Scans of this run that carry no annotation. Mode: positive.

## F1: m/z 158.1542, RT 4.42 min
157.0808 45
158.0775 13
158.1560 100
158.5029 7

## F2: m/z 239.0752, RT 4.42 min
131.0313 100
178.1275 17
180.1285 8
200.2039 10
223.1628 31

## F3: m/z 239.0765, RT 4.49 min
96.0474 12
131.0311 100
139.0435 4
157.9758 16
163.0680 8
172.0566 14
221.1280 7

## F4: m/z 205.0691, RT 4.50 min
81.0318 11
99.0048 100
119.9962 9
127.9380 5
175.0204 60
187.1470 12
188.1093 15
205.0690 77

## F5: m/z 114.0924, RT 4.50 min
112.9712 14
113.9638 11
114.0925 100
114.1939 4

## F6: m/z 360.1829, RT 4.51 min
105.0376 16
111.0844 13
163.0756 100
164.0841 13
164.8898 4
180.0948 11
191.0699 11
242.1358 9
253.2079 10

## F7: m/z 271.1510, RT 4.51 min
101.0580 27
105.0724 32
127.0758 29
133.0140 21
133.9325 7
179.1090 25
185.0840 29
191.0516 19
195.1311 38
207.1053 13
207.2189 43
208.2135 19
211.0043 7
211.1411 19
212.0123 8
213.9226 14
217.1970 8
219.2095 39
235.2003 9
237.1050 35
252.1683 22
253.1391 30
255.1622 100

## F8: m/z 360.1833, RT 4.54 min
132.0070 16
163.0755 100
164.0762 15
166.1172 4
169.0783 20
185.0301 15
248.2453 9
253.0681 12
263.2102 15
267.0500 13
301.1447 11
314.2455 14
315.2306 19
321.2395 11
323.1917 19
325.1980 44
341.1873 15
342.2482 14
343.1541 12
356.0150 11
358.2942 9

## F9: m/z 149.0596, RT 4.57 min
88.0369 14
102.9929 13
133.0471 14
149.0574 100

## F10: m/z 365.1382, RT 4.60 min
108.0439 67
151.0959 52
163.0096 100
171.0600 49
186.0356 79
245.1604 61
265.0182 83
276.1973 52
323.2014 65
335.0042 63
336.1668 23
341.0214 67
345.2928 48
347.8446 21
363.1263 39
363.1688 43

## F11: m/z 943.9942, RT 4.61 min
140.0731 17
392.9136 14
396.4310 17
565.7971 7
589.2215 14
595.9332 7
597.0782 13
630.6084 14
697.2168 17
698.9930 18
741.4337 12
747.1253 5
803.1559 4
836.0124 6
841.8229 11
907.8614 20
913.2542 17
925.0390 15
943.9919 100

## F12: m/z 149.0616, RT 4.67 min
87.0455 17
149.0615 100

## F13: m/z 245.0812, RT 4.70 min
93.0694 49
124.0827 74
129.0533 50
163.1504 37
171.0063 61
191.1061 39
191.1780 76
199.1340 36
210.0135 41
211.1372 47
227.1193 49
227.1589 100

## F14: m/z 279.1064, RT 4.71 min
81.0301 6
99.0415 6
107.0487 5
107.0707 9
130.0219 5
149.0200 9
150.0334 5
153.0876 5
156.0064 6
157.0432 12
172.1148 5
173.0434 100
180.1350 4
181.0578 5
181.0785 7
187.0221 6
217.1055 5
217.1398 5
221.1001 7
233.0735 6
234.1293 4
242.1459 5
243.1336 5
246.0797 5
255.0900 4
261.1495 4
261.2438 6
279.1080 35

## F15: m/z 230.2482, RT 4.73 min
169.0310 12
191.0712 9
203.0433 15
207.0256 9
211.0325 18
212.2368 11
213.0968 4
213.1848 7
230.2503 100

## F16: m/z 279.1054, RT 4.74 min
99.0057 11
107.0670 9
149.0267 16
150.0253 7
157.0402 9
162.1052 11
173.0439 100
174.0432 7
175.1480 6
176.1579 6
187.1426 12
191.0548 11
205.0271 6
219.1182 9
223.0593 11
223.0934 11
261.2416 11
263.1786 9
277.1699 7
277.2818 5
279.1030 54

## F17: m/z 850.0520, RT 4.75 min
153.0019 8
186.0850 13
227.9279 12
238.9565 6
266.9317 9
280.0279 10
292.9220 11
315.9361 10
318.9229 10
319.9234 8
328.9896 10
391.2419 7
411.9502 10
471.9531 5
480.9762 7
488.9955 8
500.9844 6
523.0362 6
543.9514 10
550.0789 12
564.0486 6
583.9832 7
591.9666 9
655.9632 10
667.8809 6
675.9888 25
738.2194 8
765.9727 6
788.1257 6
808.0012 100
808.9794 12
809.0177 12
809.9911 15
810.0334 8
814.2866 6
850.0443 45

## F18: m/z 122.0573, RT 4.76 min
111.9335 10
113.9629 34
122.0583 100

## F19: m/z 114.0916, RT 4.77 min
113.0710 15
113.9600 15
114.0368 32
114.0586 22
114.0929 100

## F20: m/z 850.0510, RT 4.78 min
210.1472 8
238.9978 6
245.9359 12
249.8981 6
265.9489 11
272.9268 6
291.9333 10
295.9398 6
297.2441 6
299.9155 10
319.9387 12
336.8484 6
359.9481 6
395.1745 9
447.0168 6
471.9658 12
542.9707 6
543.9435 16
563.9484 15
563.9883 6
641.3064 6
644.0585 6
655.9608 8
673.0751 8
675.9592 19
675.9978 11
727.9935 6
739.4850 6
749.8809 6
763.8684 6
765.9652 8
788.8256 5
800.8120 7
807.9976 100
809.0160 31
850.0543 23

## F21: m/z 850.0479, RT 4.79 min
181.0636 11
226.9106 14
245.9383 9
248.9117 7
299.9246 12
309.0053 7
319.9347 11
320.9380 11
321.9291 9
327.9292 7
333.9150 12
339.9375 12
341.9414 13
348.9767 8
349.9796 8
391.9442 9
442.1754 8
443.0573 8
461.0071 10
472.9703 13
477.1351 10
493.2022 9
523.9583 7
551.9932 13
569.0658 11
583.9669 7
613.4408 7
675.9862 8
676.9849 9
807.8345 12
808.0035 100
808.9917 24
810.0193 7
832.2557 7
833.0451 8
850.0604 29

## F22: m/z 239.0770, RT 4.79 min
99.0077 28
100.0795 16
101.0668 9
112.9908 15
131.0296 100
139.0452 14
159.0724 14
176.0298 11
181.0826 9
187.0581 7
193.0018 10
229.1179 13

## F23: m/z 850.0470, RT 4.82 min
156.0432 21
173.0150 19
193.0875 18
228.9026 17
258.9534 11
268.9324 26
297.9298 15
299.9285 19
303.0109 21
312.1881 12
317.9303 13
327.9864 15
398.9782 19
441.9887 13
471.9587 27
543.9541 32
563.9826 34
583.9777 8
595.0020 13
607.3082 8
608.9545 14
675.9817 65
676.9779 17
678.1339 16
695.9669 27
714.9390 12
739.9600 13
757.0871 9
778.8234 14
790.0143 9
792.1575 12
808.0084 100
809.0103 33
818.0587 10
848.0917 10
850.0425 80

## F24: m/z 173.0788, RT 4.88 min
109.1034 9
113.9994 11
128.1034 11
131.0341 15
145.1053 8
155.0996 10
157.0881 11
167.9054 3
173.0800 100

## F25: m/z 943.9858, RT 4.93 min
263.1018 17
278.2182 8
350.0933 10
373.0135 10
415.0023 11
479.8541 10
514.7891 6
518.3093 9
597.2907 8
729.2008 4
770.9968 5
771.1363 3
808.0270 9
819.5097 10
840.0252 9
869.7593 15
943.9966 100

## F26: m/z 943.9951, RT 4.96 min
297.1302 21
313.2627 4
411.9598 21
542.1727 13
614.7973 9
664.0226 14
712.8157 9
812.0084 17
835.9786 14
887.6247 22
903.9638 11
930.3475 7
943.9927 100

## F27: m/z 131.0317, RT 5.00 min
90.9001 4
99.0054 12
101.9650 10
113.9635 8
114.0974 6
131.0311 100

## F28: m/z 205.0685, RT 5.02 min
99.0056 84
99.9902 5
169.0874 9
175.0212 19
176.0224 4
187.1360 5
205.0702 100

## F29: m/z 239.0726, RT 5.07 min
121.1019 22
131.0326 100
137.0596 20
149.0437 13
151.0592 19
157.1198 25
180.9883 9
221.0394 14

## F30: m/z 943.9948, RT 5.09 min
221.0909 14
226.9651 9
297.1448 6
479.1565 10
543.9226 22
569.9005 11
666.0197 8
666.2252 11
685.0576 18
793.5974 6
832.1358 8
883.2050 10
943.9867 100

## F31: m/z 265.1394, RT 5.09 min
81.0315 25
173.0378 17
205.0653 15
225.1373 5
241.1114 8
248.8034 13
265.1396 100

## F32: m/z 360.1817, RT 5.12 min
91.0542 9
163.0757 100
163.1560 3
165.0896 9
177.1222 11
237.0385 12
244.1611 14
261.1811 7
280.9229 9
291.1393 10
304.1644 8
308.2374 5
324.1245 9

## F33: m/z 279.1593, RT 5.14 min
107.0715 8
137.1298 9
157.0470 10
173.0409 100
174.0506 13
175.0355 7
181.1208 10
193.1243 7
222.1140 11
227.0948 10
239.1516 5
243.1245 8
261.2345 7

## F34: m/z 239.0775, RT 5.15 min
95.0468 21
113.0631 35
131.0342 100
159.1021 22
162.1426 34
177.1194 21
203.0983 32
221.1920 19

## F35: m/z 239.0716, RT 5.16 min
131.0320 100
132.9800 7
163.0789 12
165.0511 5
195.1214 14
203.1784 16
237.0820 10

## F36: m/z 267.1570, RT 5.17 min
135.1002 21
147.1185 30
177.0101 22
181.0092 36
190.0008 18
219.2084 19
231.1633 19
252.1708 18
252.2030 13
265.1479 9
267.1558 100

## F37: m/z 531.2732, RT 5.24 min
118.0830 5
119.0854 100
120.0878 9
133.0655 8
151.0777 3
243.1063 5
263.1267 12
397.2018 11
415.2109 4
531.2744 18

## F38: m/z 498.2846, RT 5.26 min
84.0810 100
97.0225 8
119.0816 8
166.9962 9
185.0738 9
197.1105 8
225.0461 11
281.1360 6
359.2486 7
415.2067 19
437.1960 37
438.2088 25
480.2581 9
495.5668 9
496.1530 5
498.2829 27

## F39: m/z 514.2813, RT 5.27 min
101.0705 31
119.0876 68
133.0763 13
135.0808 44
157.0852 10
210.1563 28
229.0726 14
233.1515 10
245.9869 18
257.9283 16
281.1371 23
285.1191 6
287.0345 12
295.1174 10
317.0569 16
330.1702 11
331.2027 8
373.0889 8
397.2037 3
414.2326 5
415.2094 100
415.7587 10
499.0883 6

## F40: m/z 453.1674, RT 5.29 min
117.9807 5
181.0806 17
221.0713 3
247.0088 10
267.1583 19
311.1833 12
413.2681 16
451.2138 4
453.1676 100

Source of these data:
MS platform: maXis
Sample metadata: run type: blank
Data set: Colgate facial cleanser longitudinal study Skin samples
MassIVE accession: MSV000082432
